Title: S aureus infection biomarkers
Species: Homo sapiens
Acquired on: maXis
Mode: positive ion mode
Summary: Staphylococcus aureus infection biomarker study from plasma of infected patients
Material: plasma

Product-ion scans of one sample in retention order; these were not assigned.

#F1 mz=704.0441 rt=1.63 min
MZ,I
602.028,973
622.027,456
643.956,1181
644.013,10000
645.015,1766

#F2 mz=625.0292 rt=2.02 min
MZ,I
331.955,246
393.970,351
415.968,203
455.985,285
475.994,326
477.992,629
540.007,1595
541.009,332
558.019,522
622.030,10000
623.032,2920

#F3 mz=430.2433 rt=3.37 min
MZ,I
81.072,267
87.046,236
99.035,315
102.085,433
115.035,1499
123.114,1237
144.064,278
159.065,2549
176.089,298
216.122,10000
217.126,624
218.122,352
242.127,301
258.956,233
367.985,256
430.239,233

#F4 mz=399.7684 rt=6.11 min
MZ,I
86.097,635
124.997,2800
133.968,704
136.997,779
151.980,573
162.946,793
163.013,4214
164.953,607
166.073,586
184.074,3083
185.073,641
189.036,676
198.962,786
216.973,903
224.100,773
264.278,683
295.197,828
311.179,683
313.202,1841
319.192,1827
321.207,2090
331.213,3152
334.200,696
337.205,4868
339.217,10000
340.218,1959
341.229,641
357.232,2676

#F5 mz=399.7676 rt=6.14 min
MZ,I
81.068,537
86.091,1094
115.960,616
124.997,1880
133.970,1205
146.993,662
163.014,4092
184.073,1913
198.961,648
216.980,629
239.244,982
277.974,602
295.198,786
313.203,2135
319.193,1349
320.199,707
321.181,674
321.207,1736
322.213,851
323.213,648
331.207,1650
332.211,662
337.154,688
337.203,4695
338.207,1100
339.218,10000
340.222,1932
357.234,2017

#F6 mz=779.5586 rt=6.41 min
MZ,I
110.077,384
123.117,453
146.982,9014
147.987,479
184.072,10000
185.074,1104
263.237,410
265.248,444
445.264,483
478.246,392
478.323,1573
479.334,793
502.333,957
503.341,724
504.344,1686
505.338,625
575.503,940
576.503,586
577.511,3062
578.527,897
597.481,1604
598.487,1116
599.497,3779
600.503,1108
721.479,1436
722.477,513
723.502,1759
724.487,509

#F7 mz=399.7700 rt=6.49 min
MZ,I
118.965,493
124.997,2002
151.977,611
163.015,3887
181.021,1169
182.032,509
184.072,2844
216.981,1625
224.102,669
240.094,529
295.194,870
313.204,2827
319.163,562
319.191,2646
320.198,460
321.210,1838
322.212,456
331.213,2864
332.215,599
337.203,4756
338.204,698
339.219,10000
340.221,1838
341.212,595
343.216,468
355.226,566
357.230,1732
358.227,509

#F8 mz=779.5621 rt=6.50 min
MZ,I
95.082,312
123.115,357
124.999,340
146.980,9937
151.031,275
184.072,10000
371.697,312
441.233,511
465.234,391
478.325,2111
479.340,326
502.329,800
503.339,446
504.286,278
504.349,1009
505.351,895
575.503,1005
576.510,470
577.515,2842
597.481,2368
598.442,302
598.491,714
599.505,3496
600.514,844
721.478,1157
722.479,762
723.499,2111
724.495,450

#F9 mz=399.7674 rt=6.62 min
MZ,I
86.095,540
124.997,2759
162.947,876
163.014,3147
165.024,381
166.068,378
181.027,809
184.072,2256
185.076,544
216.967,576
221.072,491
243.118,360
283.267,809
311.185,463
313.203,2942
319.193,2045
320.192,501
321.211,2556
322.216,410
331.215,2200
332.217,537
337.205,6196
338.209,696
339.220,10000
340.221,1791
355.212,706
357.227,1469
358.234,487

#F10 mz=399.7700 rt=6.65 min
MZ,I
86.098,1061
95.081,502
98.987,693
124.996,1826
133.014,490
136.997,518
143.009,453
163.015,3706
166.064,531
180.995,490
181.023,798
184.073,2656
198.966,1094
216.982,1219
283.260,721
295.195,1089
313.206,2305
314.200,474
319.192,2722
321.207,2859
331.212,3098
337.205,7280
338.212,1219
339.220,10000
340.220,1648
341.219,575
355.214,466
357.228,2382

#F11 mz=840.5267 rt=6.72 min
MZ,I
86.093,601
146.980,5107
184.070,10000
185.072,2424
186.076,636
318.035,608
478.326,2201
480.344,545
504.337,1713
505.339,1076
575.492,650
577.515,1293
578.529,699
597.472,1021
598.483,622
599.454,664
599.499,2054
600.510,1454
721.477,845
722.474,755
723.494,2571
724.510,706
780.547,1705
781.531,811
782.472,650
782.564,4653
783.580,1670

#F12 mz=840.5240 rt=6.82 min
MZ,I
95.083,594
146.980,3469
184.072,10000
185.073,1553
186.075,779
262.062,579
478.327,738
479.314,487
502.327,558
504.346,497
505.343,768
575.515,620
577.513,1439
578.536,564
580.259,497
597.482,574
598.488,456
599.505,1168
600.502,666
721.459,425
723.495,2178
724.483,599
780.543,1593
781.549,533
782.566,3730
783.573,2085
784.583,651
798.532,425

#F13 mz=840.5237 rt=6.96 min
MZ,I
86.098,395
146.981,3047
184.072,10000
185.073,1456
186.078,595
478.320,670
504.346,1354
577.536,1051
597.479,818
599.493,1953
600.503,488
721.469,400
721.496,558
722.477,409
723.492,1270
724.496,1093
766.679,386
780.566,581
781.494,358
781.547,367
782.569,2739
783.560,1400
833.484,400
837.609,470

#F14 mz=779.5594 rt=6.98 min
MZ,I
86.096,417
95.085,308
146.980,8750
184.073,10000
185.078,605
239.236,605
465.238,287
478.270,284
478.330,2493
479.333,509
502.328,803
504.298,313
504.343,1649
505.354,333
506.343,363
575.502,993
576.502,258
577.515,2240
578.524,685
597.488,2947
598.491,551
599.501,3413
600.495,486
721.474,1877
722.473,509
722.503,546
723.489,2891
724.494,643

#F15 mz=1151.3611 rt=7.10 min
MZ,I
146.981,1092
155.061,490
184.072,10000
185.076,1016
186.076,428
504.345,490
578.540,348
597.473,480
599.503,338
721.456,480
723.502,737
758.573,1016
760.534,511
760.598,1572
761.589,814
762.592,271
780.544,1068
781.548,529
782.571,3081
783.574,897

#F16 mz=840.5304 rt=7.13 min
MZ,I
86.098,403
146.982,1316
184.072,10000
185.075,1481
186.075,355
262.045,322
293.984,249
446.293,234
478.331,355
479.343,413
504.353,467
575.512,421
577.516,1186
597.483,588
599.509,516
600.511,361
721.476,673
722.492,428
723.488,870
780.563,664
781.582,258
782.495,258
782.569,1622
784.589,270
785.577,273
838.500,234
840.530,240

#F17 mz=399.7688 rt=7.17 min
MZ,I
86.093,1181
110.971,724
115.961,393
124.998,899
163.015,4062
181.023,598
184.074,2915
198.967,568
216.977,420
262.248,525
283.273,601
295.189,917
313.204,2668
314.205,396
319.194,1476
320.197,515
321.210,1920
329.198,380
331.220,2166
332.220,564
337.203,5664
338.207,1110
339.219,10000
340.216,1464
341.195,509
355.212,804
357.236,889
358.239,518

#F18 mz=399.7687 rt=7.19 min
MZ,I
86.095,1091
110.966,468
125.000,1552
163.015,3474
164.013,414
165.005,428
166.059,629
179.030,457
181.024,849
184.072,2800
185.074,446
216.977,1398
258.041,490
262.259,421
295.191,739
313.202,3167
319.197,1995
320.196,692
321.207,2196
322.210,527
331.180,410
331.215,2778
337.205,7861
338.204,2104
339.179,926
339.219,10000
340.227,1760
357.231,2485

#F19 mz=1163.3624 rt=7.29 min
MZ,I
104.101,564
146.978,1632
184.071,10000
478.332,681
479.339,537
502.333,963
504.342,1653
575.488,888
577.518,1000
597.483,983
598.483,595
599.499,1095
600.502,1154
721.477,1180
722.474,803
723.500,1542
724.483,914
758.562,755
760.582,904
760.612,1021
761.597,702
780.547,2759
781.503,558
781.556,1148
782.567,5942
783.567,3408
784.557,1345
1160.352,611

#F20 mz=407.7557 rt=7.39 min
MZ,I
86.098,989
125.000,2477
142.997,1273
144.995,806
153.992,933
163.012,4587
171.001,1077
174.991,1361
181.025,1317
183.031,731
184.073,10000
185.016,989
189.001,1859
190.999,1613
192.021,908
203.022,970
207.044,743
225.043,882
239.054,939
256.015,743
262.255,1373
263.249,737
264.268,1323
334.170,1052
335.162,895
336.185,1349
354.183,750
355.199,1160

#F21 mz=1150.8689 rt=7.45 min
MZ,I
146.984,712
184.022,335
184.072,10000
185.055,218
185.077,922
478.343,364
504.347,242
577.513,319
597.474,244
599.499,428
601.501,250
721.478,255
723.466,340
723.505,454
724.491,300
726.528,228
758.568,491
759.567,398
760.586,1256
761.583,412
780.494,258
780.555,797
781.560,242
782.567,2130
783.575,1004
784.574,715

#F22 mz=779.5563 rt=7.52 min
MZ,I
86.097,447
146.980,5952
184.073,10000
185.074,491
239.237,354
465.236,280
478.329,601
479.333,351
502.329,438
504.344,665
505.350,236
575.504,1232
576.518,564
577.520,1808
578.523,255
597.487,1917
598.495,990
599.501,2656
600.502,595
721.478,1836
722.483,855
723.494,1693
724.487,456

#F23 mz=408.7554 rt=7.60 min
MZ,I
98.984,1230
125.000,5537
130.999,1337
140.978,1036
143.000,1150
157.013,949
163.013,4292
170.992,1831
174.991,1998
175.023,949
184.035,869
184.072,10000
185.005,1525
189.005,2727
199.031,1417
203.018,1384
219.039,936
225.042,1564
262.255,2006
264.269,2419
265.266,1170
283.254,1277
334.165,1577
335.153,889
336.177,2092
337.203,1511
339.224,862
353.175,1056

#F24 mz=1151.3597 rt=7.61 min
MZ,I
146.980,568
184.072,10000
185.072,656
198.087,295
478.332,358
504.347,293
597.490,313
599.501,553
721.481,389
722.488,217
723.480,851
724.492,409
758.570,1002
759.574,505
760.589,1007
761.583,896
780.555,616
781.550,351
782.565,1818
783.568,573
784.497,215
784.563,505

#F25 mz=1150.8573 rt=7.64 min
MZ,I
121.103,305
146.978,1132
184.036,316
184.072,10000
185.076,787
198.092,316
478.330,377
597.442,228
597.488,276
599.471,294
600.512,255
722.478,453
723.479,488
724.499,406
758.568,345
759.574,369
760.586,1368
761.586,668
762.570,212
762.625,260
780.552,888
781.495,239
781.553,504
782.571,2262
783.564,1013
784.580,252

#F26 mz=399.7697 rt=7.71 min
MZ,I
86.096,1255
87.095,462
115.963,605
125.000,1158
125.998,620
137.000,447
163.016,4116
181.021,717
184.073,6274
185.078,488
198.960,457
216.974,651
258.041,498
262.254,1062
264.263,732
295.190,513
313.206,2103
314.205,625
319.190,2886
321.206,4253
331.211,1586
337.206,7334
338.201,717
339.219,10000
340.216,2063
343.197,493
355.214,630
357.229,1072

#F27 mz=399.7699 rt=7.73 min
MZ,I
86.093,774
115.961,1140
124.996,1188
129.972,540
163.014,3030
180.961,510
181.026,756
184.073,6646
216.978,1445
241.114,618
250.253,648
262.257,1523
264.269,636
283.264,552
313.202,2238
319.190,1494
320.201,672
321.206,1740
322.216,744
331.214,3071
337.204,6665
338.207,2310
339.164,1056
339.218,10000
340.221,3240
341.228,612
355.203,528
357.229,2406

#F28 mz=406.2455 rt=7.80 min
MZ,I
86.095,710
125.000,1931
140.990,486
153.022,629
157.017,566
161.009,456
163.014,3408
170.989,499
174.990,786
175.987,554
181.025,993
184.071,10000
185.009,984
189.008,1031
225.038,904
241.039,579
262.250,1681
263.257,486
264.266,1564
265.276,1588
330.032,503
333.158,651
334.166,934
335.166,706
336.177,782
337.179,752
354.194,1313
355.189,596

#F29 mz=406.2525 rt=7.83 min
MZ,I
86.095,1417
124.998,3899
140.985,840
163.015,2917
167.034,686
168.977,459
171.034,636
174.990,1240
175.992,477
176.994,541
181.024,464
184.072,10000
185.011,1512
185.068,704
186.083,545
189.004,1649
190.964,527
191.003,518
197.045,472
216.972,686
262.248,2117
264.268,1390
265.268,881
334.166,1054
335.169,718
336.180,1172
337.201,909
355.193,623

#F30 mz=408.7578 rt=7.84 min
MZ,I
125.001,3237
132.995,983
140.985,612
142.978,767
142.999,780
149.009,1079
155.012,749
163.015,4048
167.034,626
172.990,665
174.993,2133
176.983,775
181.025,1445
184.072,10000
185.008,1357
185.078,643
189.005,2150
190.999,1432
193.026,634
199.024,775
203.014,920
207.064,643
262.254,1366
264.266,2111
335.165,612
336.175,656
337.166,661
355.184,771

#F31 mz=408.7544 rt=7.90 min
MZ,I
86.093,717
124.999,1792
128.986,493
130.997,510
136.999,441
140.986,628
157.021,533
163.015,3013
174.988,916
181.023,692
181.050,438
184.072,10000
184.980,475
185.009,856
189.006,1691
190.006,772
190.999,452
199.028,654
203.019,668
205.021,544
240.098,611
262.251,988
264.267,999
265.269,409
335.171,798
337.205,812
354.199,605
355.191,449

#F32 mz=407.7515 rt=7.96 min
MZ,I
104.108,609
116.979,591
124.998,2620
131.000,835
140.983,520
142.996,605
155.002,559
163.014,3857
167.002,598
169.026,821
171.027,757
174.990,1338
176.986,619
181.027,828
184.072,10000
185.011,803
185.074,1075
189.002,1603
190.998,662
201.007,718
237.046,570
262.252,2087
264.269,2275
265.272,524
334.169,510
335.163,673
354.197,842
355.187,527

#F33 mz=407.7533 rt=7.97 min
MZ,I
86.096,1213
95.084,599
124.999,2512
130.998,690
140.982,662
142.998,1202
159.007,610
163.014,2847
167.037,568
169.015,610
170.994,876
174.984,1034
176.986,554
181.026,726
184.072,10000
185.009,1052
185.075,908
187.008,656
189.005,1296
191.004,743
199.023,670
203.017,582
240.099,754
255.077,585
262.249,2847
264.264,1609
337.178,648
354.195,803

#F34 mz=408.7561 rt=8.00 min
MZ,I
86.096,1417
98.982,649
124.998,2720
132.998,542
136.999,447
143.000,480
145.018,457
157.010,611
163.011,1901
171.015,490
174.987,911
181.023,1071
181.050,728
184.072,10000
185.010,1349
185.074,728
189.005,2067
191.000,842
203.019,1195
256.024,607
262.255,1273
263.247,480
264.266,1437
334.150,454
335.162,529
336.178,503
352.180,670
354.185,575

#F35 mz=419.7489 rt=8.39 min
MZ,I
124.998,2966
130.999,1681
140.983,1875
142.977,804
153.990,851
154.994,977
157.014,2559
163.013,4075
167.000,1622
169.009,940
170.997,782
174.992,1045
176.980,1003
179.007,767
181.023,1539
184.072,10000
185.010,966
185.070,688
186.990,1035
189.006,1608
190.007,751
191.001,1549
191.037,1093
199.029,730
201.002,893
207.051,966
224.030,819
336.184,924

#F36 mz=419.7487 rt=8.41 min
MZ,I
86.092,1292
124.998,3704
130.994,866
140.988,1105
157.014,1637
161.010,1068
163.015,3242
164.996,1116
167.000,2498
169.016,1334
170.995,999
174.987,1689
177.021,1631
179.015,839
181.012,1621
181.024,1918
184.071,10000
185.011,919
189.006,1827
190.999,1418
199.027,1425
203.001,1004
203.019,1307
209.044,845
211.004,887
211.031,1206
223.028,1052
229.023,983

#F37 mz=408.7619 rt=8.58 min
MZ,I
86.094,601
95.071,297
102.093,245
116.984,282
125.000,847
131.000,297
140.985,272
143.002,358
163.019,537
170.992,204
172.993,442
184.071,10000
185.010,248
185.075,540
187.004,206
189.005,599
199.005,240
199.026,385
213.042,329
262.249,1487
263.255,815
264.270,1671
265.269,285
335.164,375
343.194,530
347.189,255
361.201,240

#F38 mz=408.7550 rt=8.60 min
MZ,I
124.998,1691
130.998,355
157.018,304
163.013,916
167.040,350
170.992,502
171.032,246
174.986,237
184.071,10000
185.006,401
185.075,676
189.003,645
190.999,377
199.021,217
216.976,208
229.054,442
241.072,266
241.102,201
262.252,1116
263.256,787
264.242,336
264.270,1511
265.271,415
343.194,1622
344.195,285

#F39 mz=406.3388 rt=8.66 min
MZ,I
82.065,256
124.998,1049
163.013,233
184.072,10000
185.074,311
189.004,206
189.021,227
262.251,2086
263.256,473
264.267,1504
265.277,263
276.265,244
354.199,275
355.199,292

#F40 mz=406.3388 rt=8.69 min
MZ,I
82.064,279
86.096,640
107.082,316
114.987,206
121.106,204
124.996,1561
142.993,204
163.014,663
184.072,10000
185.079,518
199.020,211
235.022,213
262.251,2524
263.249,288
264.265,1709
265.263,326
332.033,213

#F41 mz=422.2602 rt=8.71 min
MZ,I
86.095,1257
124.995,3508
140.981,1816
142.981,1125
153.022,1389
153.991,1489
154.967,974
157.011,1948
159.006,1119
163.013,5693
164.019,1289
171.003,999
174.988,1747
176.986,1854
181.024,1910
183.031,1810
184.073,10000
185.007,1980
185.036,1012
186.996,1326
189.004,2181
191.003,1804
199.029,1226
209.008,1591
225.036,1062
227.035,1326
229.038,1785
419.252,980

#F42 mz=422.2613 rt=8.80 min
MZ,I
124.998,1871
140.983,1400
142.979,821
142.996,999
145.014,798
153.014,936
154.996,1068
157.014,1963
163.014,5264
167.034,1326
168.988,815
169.013,792
174.987,2279
179.008,970
181.025,1355
183.037,1096
184.072,10000
185.014,1538
187.004,2050
189.003,3479
191.001,1648
192.038,850
199.009,901
203.020,1406
213.023,1171
215.025,792
238.062,1039
239.007,855

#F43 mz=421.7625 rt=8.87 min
MZ,I
86.101,785
124.967,803
124.998,1887
136.997,1443
143.003,1059
155.004,809
157.008,1083
163.015,3164
167.000,974
169.012,974
174.985,1083
179.013,1132
179.035,1047
181.026,2301
181.051,1096
182.998,840
184.071,10000
185.011,1510
189.003,2964
190.998,974
199.031,1132
203.031,822
211.022,944
213.040,895
219.067,815
223.028,2008
272.989,998
419.259,1205

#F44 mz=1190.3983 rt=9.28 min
MZ,I
146.980,612
184.073,10000
185.077,503
198.089,207
603.542,286
625.512,586
749.509,620
750.525,419
782.578,258
783.566,289
786.601,1359
787.610,600
788.609,245
806.566,267
808.583,2072
809.582,1205
810.595,410

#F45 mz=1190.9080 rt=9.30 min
MZ,I
146.980,709
184.072,10000
185.075,605
198.090,201
625.510,260
626.516,323
749.507,911
750.494,210
750.530,242
782.566,213
786.597,1625
787.603,905
808.585,1860
809.585,1156
810.592,328

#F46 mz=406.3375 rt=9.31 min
MZ,I
98.983,450
124.999,1181
163.139,343
184.072,10000
185.075,1168
203.024,370
262.253,2722
264.266,2313
265.266,753

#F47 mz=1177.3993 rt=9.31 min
MZ,I
146.978,798
147.034,262
184.072,10000
185.076,793
186.082,326
189.085,230
599.497,303
623.502,242
625.514,526
626.503,267
723.488,323
724.503,408
749.498,339
750.504,323
760.577,561
761.593,326
782.570,1285
783.569,257
784.580,385
786.538,262
786.602,886
787.599,684
808.583,1472
809.589,754

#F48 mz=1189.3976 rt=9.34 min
MZ,I
146.981,1102
184.073,10000
185.075,781
198.086,203
603.530,201
625.514,835
626.525,383
749.505,861
750.520,523
761.593,223
782.567,330
783.571,203
786.592,1453
787.608,789
788.598,202
808.588,2449
809.585,1946
810.582,335

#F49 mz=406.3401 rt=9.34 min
MZ,I
124.997,525
184.073,10000
185.076,562
262.249,1182
264.266,1929

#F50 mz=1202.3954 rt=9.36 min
MZ,I
86.096,348
146.982,1022
184.072,10000
185.076,1047
198.085,266
603.538,273
625.513,682
626.518,520
649.521,273
749.503,1195
750.531,263
751.524,204
773.512,216
782.577,209
786.598,1388
787.601,604
794.593,216
806.561,307
808.583,2834
809.587,1493
810.549,304
810.596,817
830.570,291
832.574,432
833.574,332
834.660,225

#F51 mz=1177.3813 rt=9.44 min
MZ,I
146.980,954
184.072,10000
185.075,717
599.504,302
625.518,385
749.508,574
750.502,232
760.579,434
761.602,210
782.568,1091
783.574,444
784.572,264
786.602,1237
787.622,210
788.608,210
808.579,1504
809.583,598
